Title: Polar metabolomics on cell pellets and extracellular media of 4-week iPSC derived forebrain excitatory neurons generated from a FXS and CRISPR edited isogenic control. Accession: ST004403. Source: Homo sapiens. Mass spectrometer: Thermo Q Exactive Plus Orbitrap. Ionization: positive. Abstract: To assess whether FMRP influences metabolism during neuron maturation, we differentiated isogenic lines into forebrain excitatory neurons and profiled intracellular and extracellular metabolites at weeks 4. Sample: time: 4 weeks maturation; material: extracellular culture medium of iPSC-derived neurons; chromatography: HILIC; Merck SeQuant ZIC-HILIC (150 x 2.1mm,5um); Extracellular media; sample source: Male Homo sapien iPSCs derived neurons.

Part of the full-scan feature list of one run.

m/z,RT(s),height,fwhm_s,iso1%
428.021,562,6.2e4,20,-
650.070,562,6.2e4,19,-
155.107,562,6.0e4,20,-
148.080,562,5.4e4,20,-
226.180,562,5.3e4,26,-
313.176,562,5.3e4,27,-
143.118,562,5.1e4,26,-
156.056,562,5.1e4,20,-
159.157,562,4.1e4,9,-
201.964,562,3.9e4,7,-
142.027,563,4.3e5,16,-
665.045,563,9.0e4,24,-
165.051,563,8.9e4,33,-
865.091,563,6.9e4,19,-
164.107,563,5.3e4,17,-
141.077,563,3.8e4,13,-
198.025,564,1.1e5,32,-
402.015,564,9.6e4,13,-
220.004,564,7.4e4,11,-
186.124,564,7.0e4,122,-
380.033,564,5.2e4,11,-
420.965,564,4.6e4,12,-
185.165,564,4.2e4,7,-
130.098,564,4.2e4,13,-
411.062,566,5.7e5,22,-
427.040,566,2.8e5,20,-
190.107,566,1.9e5,37,-
649.069,566,1.8e5,22,-
185.990,566,1.8e5,16,-
217.032,566,1.4e5,19,-
351.041,566,8.6e4,19,-
221.003,566,7.9e4,26,-
450.102,566,7.6e4,22,-
156.096,566,7.6e4,14,-
643.063,566,5.7e4,10,-
129.055,566,5.0e4,13,-
435.042,566,5.0e4,20,-
195.138,566,4.3e4,13,-
279.101,566,4.1e4,13,-
455.039,567,6.7e5,26,-
433.044,567,4.0e5,23,-
259.190,567,5.4e4,13,-
197.129,567,5.1e4,24,-
123.092,567,4.9e4,11,-
142.098,567,4.9e4,35,-
96.056,567,3.4e4,17,-
147.113,569,6.9e5,64,-
111.075,569,5.6e5,30,-
471.013,569,1.5e5,24,-
156.090,569,1.0e5,23,-
119.086,569,9.3e4,17,-
332.109,569,7.3e4,27,-
258.110,569,5.3e4,17,-
311.269,569,5.2e4,14,-
187.144,569,4.8e4,17,-
178.098,569,4.4e4,17,-
149.096,569,4.0e4,19,-
74.061,570,6.9e5,14,-
190.098,570,7.6e4,27,-
290.269,570,5.6e4,19,-
183.113,570,5.4e4,14,-
128.144,570,5.3e4,22,-
158.084,570,5.2e4,24,-
181.109,570,4.1e4,19,-
374.946,570,3.8e4,13,-
105.070,570,3.5e4,22,-
185.129,570,3.5e4,13,-
149.108,572,8.1e4,39,-
574.997,572,7.7e4,9,-
377.185,572,7.2e4,33,-
195.113,572,4.3e4,30,-
194.154,572,4.0e4,12,-
332.280,572,3.6e4,20,-
97.029,572,3.2e4,13,-
336.990,573,5.7e4,9,-
189.123,573,5.6e4,37,-
168.069,573,5.3e4,16,-
182.081,573,4.8e4,20,-
223.075,575,1.2e5,13,-
531.021,575,7.7e4,9,-
553.002,575,7.3e4,7,-
478.932,575,6.4e4,12,-
184.133,575,5.4e4,97,-
192.102,575,4.4e4,14,-
314.996,575,4.3e4,6,-
282.082,576,2.1e5,10,-
104.098,576,1.3e5,17,-
131.082,576,1.1e5,29,-
268.104,576,8.5e4,32,-
378.004,576,7.0e4,14,-
356.023,576,6.0e4,16,-
436.950,576,6.0e4,12,-
145.170,576,3.9e4,10,-
70.066,577,4.6e5,9,-
358.973,577,2.1e5,16,-
104.114,577,1.6e5,14,-
434.955,577,1.0e5,9,-
298.059,577,9.1e4,17,-
155.107,577,7.2e4,39,-
167.118,577,6.8e4,33,-
181.097,577,6.7e4,63,-
456.937,577,6.5e4,9,-
412.973,577,5.1e4,7,-
74.061,579,6.7e5,85,-
97.076,579,4.6e5,39,-
283.122,579,2.3e5,66,-
379.916,579,8.6e4,23,-
140.071,579,7.7e4,37,-
71.069,579,6.6e4,56,-
150.055,579,6.5e4,42,-
187.108,579,6.2e4,85,-
237.164,579,5.9e4,55,-
429.279,579,5.6e4,22,-
200.165,579,4.9e4,29,-
117.139,579,4.6e4,20,-
383.218,579,4.4e4,20,-
105.104,580,4.6e5,9,-
153.066,580,6.3e4,59,-
160.116,580,4.3e4,13,-
105.045,582,1.2e5,42,-
286.310,583,7.4e4,85,-
112.040,583,6.2e4,119,-
280.162,583,5.3e4,33,-
143.040,583,4.2e4,14,-
150.091,583,4.0e4,23,-
144.982,585,6.7e5,151,-
114.111,585,3.6e5,208,-
132.121,585,2.7e5,20,-
183.975,585,2.7e5,61,-
300.892,585,2.0e5,48,-
291.640,585,1.0e5,49,-
278.881,585,8.0e4,48,-
240.925,585,5.9e4,35,-
458.848,585,5.5e4,14,-
118.089,585,5.3e4,10,-
178.036,585,5.2e4,48,-
173.165,585,4.4e4,22,-
217.191,585,4.2e4,9,-
98.080,585,4.0e4,17,-
262.907,586,3.7e5,51,-
300.984,586,9.9e4,38,-
121.076,586,8.0e4,100,-
281.939,586,6.8e4,41,-
440.825,586,6.1e4,12,-
216.123,586,5.9e4,16,-
168.113,586,5.8e4,156,-
168.066,586,5.6e4,117,-
164.070,586,5.1e4,55,-
148.116,586,5.0e4,68,-
105.034,586,4.7e4,26,-
122.060,586,4.4e4,19,-
213.094,586,4.3e4,59,-
236.899,586,4.1e4,14,-
107.071,586,3.9e4,14,-
382.865,588,1.2e5,27,-
340.884,588,1.2e5,42,-
354.036,588,8.1e4,35,-
168.102,588,6.4e4,58,-
201.160,588,5.3e4,17,-
198.128,588,5.0e4,95,-
87.045,588,4.7e4,46,-
70.066,589,4.4e5,14,-
265.125,589,1.9e5,12,-
185.165,589,7.2e4,40,-
286.238,589,6.0e4,48,-
316.866,589,5.9e4,35,-
132.056,589,4.9e4,39,-
218.984,590,1.6e5,55,-
380.858,590,9.3e4,20,-
198.028,590,7.0e4,7,-
278.910,590,6.4e4,33,-
91.095,590,6.4e4,108,-
453.343,590,5.6e4,9,-
203.184,590,4.8e4,16,-
113.060,590,4.6e4,25,-
208.170,590,4.6e4,12,-
311.269,590,4.2e4,16,-
111.044,590,4.1e4,19,-
158.922,592,1.0e5,64,-
174.113,592,6.9e4,68,-
205.004,592,5.3e4,54,-
200.237,592,3.5e4,9,-
94.066,593,6.8e5,12,-
290.269,593,6.7e4,113,-
153.066,593,6.2e4,99,-
211.108,593,5.1e4,17,-
195.088,593,4.9e4,19,-
74.094,593,4.5e4,13,-
359.916,593,4.3e4,14,-
265.125,595,2.5e5,20,-
123.069,595,1.2e5,27,-
140.126,595,1.2e5,214,-
142.098,595,6.4e4,51,-
75.094,595,5.9e4,155,-
265.088,595,5.9e4,12,-
200.128,595,5.4e4,17,-
99.067,595,5.0e4,45,-
130.162,595,4.3e4,14,-
254.175,595,4.0e4,16,-
124.041,596,1.6e5,94,-
322.873,596,1.2e5,46,-
181.097,596,5.8e4,72,-
178.098,596,5.0e4,42,-
476.199,596,4.6e4,13,-
439.882,596,3.6e4,12,-
183.149,596,3.2e4,12,-
81.045,598,5.5e5,32,8
266.109,598,4.4e5,32,-
163.098,598,2.9e5,35,-
297.916,598,7.7e4,30,-
95.069,598,6.5e4,10,-
157.083,598,4.3e4,17,-
314.269,598,4.1e4,16,-
116.082,598,3.1e4,13,-
139.098,599,4.8e5,28,-
105.045,599,1.1e5,77,-
508.003,599,6.6e4,12,-
400.244,599,5.6e4,195,-
105.070,599,4.4e4,23,-
170.092,599,4.3e4,20,-
108.045,599,3.8e4,12,-
220.925,601,3.3e5,64,-
203.007,601,3.1e5,59,14
265.139,601,2.3e5,14,-
242.999,601,8.3e4,57,-
138.055,601,8.2e4,64,-
351.151,601,7.1e4,16,-
309.227,601,5.9e4,112,-
122.060,601,5.5e4,29,-
154.061,601,5.0e4,10,-
316.961,601,4.2e4,19,-
163.033,601,3.7e4,13,-
140.082,602,4.9e5,65,8
267.118,602,2.7e5,26,-
284.889,602,9.1e4,49,-
113.030,602,7.6e4,28,-
165.102,602,6.0e4,128,-
239.932,602,5.7e4,39,-
173.165,602,5.7e4,17,-
137.107,602,5.6e4,190,-
164.093,602,5.2e4,68,-
126.037,602,5.2e4,22,-
133.076,602,4.2e4,32,-
135.117,602,3.9e4,19,-
164.930,603,4.5e5,55,-
265.126,603,2.5e5,14,-
146.044,603,2.0e5,30,-
303.921,603,9.3e4,45,-
244.033,603,6.5e4,26,-
253.023,603,5.2e4,39,-
89.060,603,4.9e4,36,-
235.180,603,4.4e4,16,-
161.092,603,4.0e4,29,-
170.129,603,3.3e4,16,-
156.083,605,9.3e4,32,-
106.053,605,7.7e4,38,-
176.092,605,5.5e4,25,-
398.264,605,5.4e4,71,-
145.986,605,4.5e4,16,-
167.107,605,3.8e4,10,-
203.184,605,3.8e4,17,-
265.084,606,6.3e4,10,-
168.069,606,5.8e4,14,-
238.180,606,5.1e4,38,-
260.011,606,4.9e4,46,-
244.902,606,3.9e4,14,-
212.165,608,4.7e4,71,-
322.965,609,6.4e4,39,-
261.952,609,5.9e4,48,-
126.078,609,5.1e4,10,-
223.955,611,1.4e5,55,-
298.902,611,4.6e4,15,-
186.149,611,4.3e4,16,-
155.093,611,3.6e4,9,-
201.123,611,3.5e4,13,-
427.095,612,1.3e5,12,-
186.912,612,1.0e5,52,-
327.080,612,7.0e4,6,-
350.156,612,6.3e4,6,-
236.899,612,5.9e4,39,-
164.107,612,5.9e4,29,-
234.149,612,4.9e4,13,-
200.128,612,4.7e4,62,-
401.898,612,4.0e4,10,-
111.094,612,3.9e4,16,-
144.928,614,1.7e5,48,-
201.973,614,1.6e5,57,-
305.098,614,1.2e5,10,-
453.343,614,6.9e4,96,-
313.104,614,5.9e4,7,-
148.060,614,5.6e4,13,-
206.190,614,5.1e4,25,-
126.103,614,5.0e4,41,-
129.055,614,4.6e4,7,-
340.268,614,4.3e4,10,-
134.118,615,1.5e5,28,-
217.950,615,9.9e4,54,-
200.165,615,4.9e4,30,-
442.147,616,6.1e5,12,23
144.982,616,6.0e5,17,-
295.094,616,2.5e5,10,-
464.129,616,1.9e5,12,-
487.205,616,1.0e5,12,-
223.169,616,5.5e4,182,-
141.085,616,3.6e4,13,-
181.108,616,3.3e4,10,-
130.098,616,3.2e4,17,-
154.990,616,3.2e4,17,-
204.923,618,5.7e4,36,-
185.184,618,5.3e4,80,-
150.091,618,4.6e4,48,-
170.081,618,3.6e4,19,-
180.904,619,1.1e5,51,-
242.907,619,9.6e4,46,-
186.944,619,8.3e4,29,-
175.119,619,6.3e4,32,-
226.904,619,4.9e4,28,-
359.916,619,4.5e4,17,-
120.973,621,7.4e4,57,-
280.984,621,5.5e4,16,-
136.950,621,4.4e4,13,-
168.946,621,3.8e4,15,-
144.081,621,3.7e4,10,-
200.237,622,4.6e4,23,-
113.060,622,3.9e4,25,-
133.101,622,3.6e4,65,-
96.064,622,3.6e4,32,-
145.934,622,3.3e4,12,-
147.169,624,5.8e4,29,-
170.093,624,4.7e4,46,-
216.123,624,4.1e4,29,-
209.165,624,3.7e4,12,-
128.954,625,5.6e5,57,-
142.948,625,5.6e5,15,-
175.144,625,1.3e5,16,-
222.921,625,8.2e4,48,-
175.098,625,5.0e4,77,-
197.092,625,4.1e4,13,-
232.170,625,3.9e4,25,-
234.918,625,3.9e4,6,-
203.184,625,3.8e4,20,-
96.056,625,3.7e4,15,-
235.180,625,3.1e4,15,-
304.161,627,1.2e5,10,-
159.100,627,5.1e4,28,-
244.033,627,4.8e4,13,-
126.078,627,4.3e4,10,-
165.077,627,3.7e4,13,-
279.101,627,3.6e4,10,-
258.243,627,3.4e4,10,-
124.041,628,1.6e5,17,-
163.033,628,3.8e4,15,-
105.070,628,3.7e4,12,-
122.007,630,1.0e5,46,-
345.127,630,5.6e4,7,-
186.149,630,4.8e4,26,-
323.145,631,1.9e5,17,-
178.036,631,4.9e4,132,-
136.112,631,4.7e4,44,-
192.138,631,4.0e4,23,-
328.296,631,3.8e4,15,-
117.091,631,3.2e4,13,-
172.146,631,2.9e4,23,-
322.951,632,1.3e5,13,-
316.944,632,9.1e4,15,-
356.965,632,7.6e4,19,-
341.984,632,7.4e4,12,-
378.947,632,6.6e4,12,-
213.123,632,6.0e4,118,-
88.096,632,5.8e4,70,-
420.929,632,5.4e4,12,-
458.913,632,4.8e4,9,-
151.035,632,4.3e4,26,-
209.154,632,4.3e4,25,-
198.149,632,3.7e4,10,-
157.989,632,3.7e4,19,-
272.185,632,3.2e4,13,-
300.970,634,5.2e5,15,10
278.988,634,5.1e5,19,8
127.123,634,6.5e4,168,-
188.176,634,6.1e4,26,-
128.144,634,5.5e4,185,-
108.056,634,5.3e4,39,-
197.129,634,4.8e4,125,-
187.144,634,4.2e4,48,-
195.138,634,4.0e4,26,-
122.060,634,3.5e4,22,-
257.006,635,4.2e5,22,-
280.169,635,1.2e5,17,-
556.968,635,6.2e4,10,-
112.062,635,2.8e4,9,-
144.982,637,6.6e5,16,-
320.001,637,9.5e4,15,-
326.280,637,5.6e4,119,-
226.180,637,4.7e4,25,-
183.113,637,4.2e4,38,-
334.983,637,3.4e4,9,-
428.276,638,1.9e5,169,-
148.116,638,5.8e4,90,-
180.138,638,4.0e4,32,-
